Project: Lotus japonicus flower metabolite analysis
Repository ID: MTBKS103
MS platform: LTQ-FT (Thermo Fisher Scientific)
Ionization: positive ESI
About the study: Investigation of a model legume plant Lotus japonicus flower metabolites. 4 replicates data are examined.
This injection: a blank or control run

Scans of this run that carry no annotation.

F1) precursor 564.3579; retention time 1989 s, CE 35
547.196; 100.0 / 548.166; 18.1

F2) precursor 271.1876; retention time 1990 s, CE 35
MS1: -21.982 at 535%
135.082; 6.5 / 211.217; 4.2 / 225.128; 24.0 / 227.017; 5.5 / 229.063; 27.1 / 229.928; 30.5 / 230.825; 100.0 / 235.143; 7.1 / 239.096; 21.4 / 242.910; 4.2 / 253.252; 33.3

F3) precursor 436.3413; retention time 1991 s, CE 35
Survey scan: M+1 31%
390.958; 100.0 / 391.974; 19.4

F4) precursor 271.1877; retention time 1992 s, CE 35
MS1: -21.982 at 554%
135.083; 5.0 / 225.030; 23.0 / 226.288; 5.2 / 229.236; 15.9 / 229.949; 21.4 / 230.965; 100.0 / 239.226; 38.0 / 252.157; 8.3 / 253.140; 36.3

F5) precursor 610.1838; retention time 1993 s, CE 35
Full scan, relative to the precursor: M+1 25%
221.128; 5.8 / 267.002; 22.3 / 281.048; 8.8 / 355.023; 100.0 / 356.101; 27.6

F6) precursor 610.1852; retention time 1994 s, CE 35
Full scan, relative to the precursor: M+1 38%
221.094; 4.7 / 267.045; 22.6 / 268.080; 6.7 / 281.075; 11.2 / 284.955; 5.6 / 355.052; 100.0 / 356.016; 27.0

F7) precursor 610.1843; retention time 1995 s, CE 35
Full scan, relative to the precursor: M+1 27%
221.114; 4.7 / 267.043; 22.4 / 268.062; 6.6 / 281.050; 7.9 / 284.930; 4.2 / 355.055; 100.0 / 356.133; 30.1 / 370.971; 4.1

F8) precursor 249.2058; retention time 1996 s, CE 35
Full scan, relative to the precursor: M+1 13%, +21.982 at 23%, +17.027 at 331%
101.099; 4.8 / 115.008; 30.8 / 117.051; 11.2 / 172.986; 100.0 / 174.053; 9.0 / 175.029; 6.9

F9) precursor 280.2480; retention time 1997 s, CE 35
148.983; 35.1 / 167.165; 6.5 / 201.149; 6.2 / 204.831; 100.0 / 205.835; 10.0 / 233.074; 14.7 / 234.149; 10.5 / 235.093; 13.3 / 237.982; 5.3 / 239.090; 4.6 / 249.005; 10.1 / 263.036; 6.1

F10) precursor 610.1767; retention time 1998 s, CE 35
221.170; 5.8 / 266.986; 26.0 / 268.042; 4.3 / 281.146; 10.4 / 285.040; 5.2 / 355.034; 100.0 / 356.019; 26.8 / 371.088; 4.5

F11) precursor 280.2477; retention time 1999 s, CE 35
149.035; 37.4 / 167.048; 11.9 / 201.188; 10.0 / 204.847; 100.0 / 206.016; 13.0 / 233.125; 19.1 / 234.118; 6.9 / 235.146; 17.0 / 237.979; 5.1 / 238.985; 5.0 / 249.014; 15.1 / 260.983; 4.8 / 261.961; 6.0 / 263.003; 6.7

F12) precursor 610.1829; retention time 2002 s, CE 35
221.226; 5.4 / 267.042; 21.5 / 268.145; 7.4 / 281.104; 11.8 / 284.942; 4.3 / 355.027; 100.0 / 356.008; 33.9 / 371.044; 6.9

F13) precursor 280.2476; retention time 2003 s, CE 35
149.127; 28.7 / 167.064; 11.2 / 201.221; 4.1 / 204.947; 100.0 / 206.064; 4.8 / 233.067; 9.8 / 234.074; 9.5 / 235.085; 16.9 / 249.111; 11.4 / 262.995; 5.8 / 265.135; 4.1

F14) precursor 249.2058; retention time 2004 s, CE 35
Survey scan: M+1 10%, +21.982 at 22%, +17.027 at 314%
101.104; 5.0 / 115.027; 34.8 / 117.066; 11.4 / 173.050; 100.0 / 174.148; 8.8 / 175.051; 6.6 / 231.042; 4.5

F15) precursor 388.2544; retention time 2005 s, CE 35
371.216; 100.0 / 372.256; 11.8

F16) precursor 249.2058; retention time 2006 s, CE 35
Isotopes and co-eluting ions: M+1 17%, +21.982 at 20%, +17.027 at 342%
101.118; 4.8 / 115.010; 31.2 / 117.052; 11.9 / 173.049; 100.0 / 174.193; 9.3 / 175.063; 5.9

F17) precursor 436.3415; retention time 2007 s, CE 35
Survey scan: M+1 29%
390.951; 100.0 / 392.014; 19.5

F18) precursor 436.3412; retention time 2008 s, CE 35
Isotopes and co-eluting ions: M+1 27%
390.954; 100.0 / 391.995; 21.5

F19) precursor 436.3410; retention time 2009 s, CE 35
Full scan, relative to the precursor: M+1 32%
390.957; 100.0 / 392.016; 20.3

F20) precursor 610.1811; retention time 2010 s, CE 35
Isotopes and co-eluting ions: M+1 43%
221.057; 5.8 / 266.990; 17.9 / 268.078; 4.8 / 281.126; 11.6 / 354.992; 100.0 / 356.114; 25.1 / 371.101; 4.8

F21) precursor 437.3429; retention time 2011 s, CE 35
390.932; 100.0 / 391.943; 23.8

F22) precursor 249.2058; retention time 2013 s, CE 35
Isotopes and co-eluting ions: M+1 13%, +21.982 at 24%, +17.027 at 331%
101.051; 5.9 / 115.006; 30.2 / 117.027; 11.7 / 173.008; 100.0 / 174.055; 9.7 / 175.007; 7.0 / 231.099; 4.3

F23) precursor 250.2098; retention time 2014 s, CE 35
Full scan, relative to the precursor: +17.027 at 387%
101.025; 5.1 / 115.046; 29.4 / 117.103; 10.8 / 173.043; 100.0 / 174.126; 9.4 / 175.091; 6.4 / 231.100; 4.0

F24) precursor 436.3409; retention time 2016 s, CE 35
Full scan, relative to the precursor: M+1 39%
390.953; 100.0 / 391.993; 20.7

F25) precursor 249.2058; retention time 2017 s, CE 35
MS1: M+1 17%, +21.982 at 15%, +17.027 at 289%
101.110; 5.9 / 115.012; 30.7 / 117.148; 11.7 / 173.034; 100.0 / 174.101; 10.1 / 175.120; 6.9 / 231.054; 4.4

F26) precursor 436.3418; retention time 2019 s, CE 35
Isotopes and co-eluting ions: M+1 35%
390.948; 100.0 / 391.965; 20.5

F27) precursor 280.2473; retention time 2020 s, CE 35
149.106; 38.0 / 167.140; 9.4 / 201.160; 5.3 / 204.872; 100.0 / 205.978; 7.0 / 220.931; 4.3 / 233.108; 13.4 / 235.110; 12.7 / 249.022; 7.9 / 263.113; 5.8

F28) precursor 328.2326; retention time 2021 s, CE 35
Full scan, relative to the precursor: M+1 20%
283.167; 100.0 / 284.190; 12.1

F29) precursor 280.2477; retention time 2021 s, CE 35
149.076; 38.6 / 167.102; 13.3 / 201.157; 4.8 / 204.818; 100.0 / 205.888; 7.0 / 233.036; 12.8 / 234.186; 13.3 / 235.137; 15.1 / 249.205; 12.0 / 263.120; 5.7

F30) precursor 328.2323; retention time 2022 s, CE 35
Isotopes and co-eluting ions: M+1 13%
283.165; 100.0 / 284.160; 12.1
